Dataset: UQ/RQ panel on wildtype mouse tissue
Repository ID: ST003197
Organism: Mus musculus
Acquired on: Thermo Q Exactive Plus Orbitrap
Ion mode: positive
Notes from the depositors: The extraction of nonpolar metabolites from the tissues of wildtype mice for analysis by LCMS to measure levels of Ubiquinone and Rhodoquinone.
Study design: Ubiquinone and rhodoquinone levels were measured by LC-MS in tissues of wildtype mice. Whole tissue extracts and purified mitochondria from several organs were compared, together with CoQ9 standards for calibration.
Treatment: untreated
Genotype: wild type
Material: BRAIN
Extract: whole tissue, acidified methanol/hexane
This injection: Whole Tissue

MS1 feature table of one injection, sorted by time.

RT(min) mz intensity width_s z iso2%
10.33 866.457 3.6e4 3 - -
10.33 774.835 3.8e4 1 - -
10.33 907.510 3.6e4 1 - -
10.33 892.471 2.5e4 1 - -
10.34 820.577 4.9e4 1 - -
10.34 857.572 3.4e4 3 - -
10.34 861.503 3.1e4 1 - -
10.34 918.533 2.6e4 5 - -
10.34 828.566 1.1e5 8 - -
10.34 877.567 5.2e4 1 - -
10.34 821.594 2.7e4 1 - -
10.34 851.490 3.1e4 2 - -
10.34 766.826 3.7e4 3 - -
10.34 845.532 3.2e4 2 - -
10.34 860.628 4.4e4 1 - -
10.34 849.465 3.3e4 2 - -
10.34 889.575 3.0e4 2 - -
10.34 781.015 2.8e4 3 - -
10.36 803.583 2.5e4 1 - -
10.36 877.566 4.9e4 1 - -
10.36 842.576 4.3e4 2 - -
10.36 708.538 2.9e4 2 - -
10.36 831.580 4.3e4 1 - -
10.36 864.440 2.6e4 1 - -
10.37 761.300 4.2e4 16 - -
10.37 854.573 3.0e4 4 - -
10.37 802.586 5.2e4 1 - -
10.37 850.465 5.6e4 2 - -
10.37 862.535 4.0e4 2 - -
10.37 906.615 2.8e4 3 - -
10.37 852.487 2.6e4 2 - -
10.38 766.248 3.1e4 1 - -
10.39 800.642 3.7e4 1 1 -
10.39 721.565 3.7e4 12 - -
10.39 850.482 3.7e4 1 - -
10.39 842.557 3.8e4 1 - -
10.39 941.476 2.6e4 2 - -
10.39 749.754 3.0e4 4 - -
10.39 849.468 2.7e4 2 - -
10.40 909.541 5.5e4 27 - -
10.40 862.536 3.9e4 2 - -
10.40 800.516 3.4e4 2 - -
10.40 708.531 3.2e4 2 - -
10.40 749.250 3.0e4 1 - -
10.40 637.519 2.8e4 3 - -
10.40 828.542 9.5e4 2 - -
10.40 842.565 4.6e4 2 - -
10.40 795.565 4.4e4 9 - -
10.40 719.545 3.6e4 38 - -
10.40 892.642 2.6e4 1 - -
10.41 802.582 5.5e4 3 - -
10.41 802.450 5.1e4 5 - -
10.42 773.599 9.0e4 4 - -
10.42 822.592 4.1e4 12 - -
10.42 815.556 3.4e4 1 - -
10.42 803.576 3.2e4 5 - -
10.42 889.579 2.8e4 4 - -
10.42 800.623 3.2e4 2 - -
10.43 749.250 3.2e4 2 - -
10.43 854.571 3.0e4 2 - -
10.43 633.521 1.2e5 42 - -
10.43 851.491 3.5e4 6 - -
10.43 850.465 5.6e4 4 - -
10.43 877.552 4.1e4 4 - -
10.43 738.508 3.3e4 5 - -
10.43 846.499 2.5e4 1 - -
10.43 844.535 4.5e4 4 - -
10.43 831.564 4.3e4 8 - -
10.44 864.449 3.4e4 2 - -
10.44 892.470 2.8e4 5 1 -
10.44 821.582 2.5e4 1 - -
10.44 783.035 3.0e4 7 - -
10.44 800.642 4.6e4 1 - -
10.44 866.452 2.9e4 1 - -
10.44 849.452 2.7e4 3 - -
10.45 802.428 6.4e4 7 - -
10.45 910.537 3.0e4 7 - -
10.45 774.048 2.4e4 4 - -
10.45 803.450 3.8e4 14 - -
10.45 903.589 5.9e4 6 - -
10.45 907.519 4.0e4 2 - -
10.45 734.672 3.4e4 1 1 -
10.45 821.591 2.8e4 3 - -
10.45 801.656 2.7e4 1 - -
10.45 800.629 3.8e4 5 - -
10.45 941.477 2.9e4 3 - -
10.45 849.463 2.8e4 2 - -
10.46 766.642 6.6e4 1 - -
10.46 877.550 3.9e4 1 - -
10.46 854.561 3.1e4 2 - -
10.46 760.808 9.1e4 4 - -
10.46 828.542 8.5e4 3 - -
10.46 903.565 4.0e4 1 - -
10.46 685.205 2.8e4 8 - -
10.46 862.534 3.4e4 2 - -
10.46 745.577 4.7e4 14 - -
10.46 852.499 2.7e4 1 - -
10.46 853.485 2.5e4 1 - -
10.47 818.556 5.3e4 3 - -
10.47 866.463 4.6e4 17 1 -
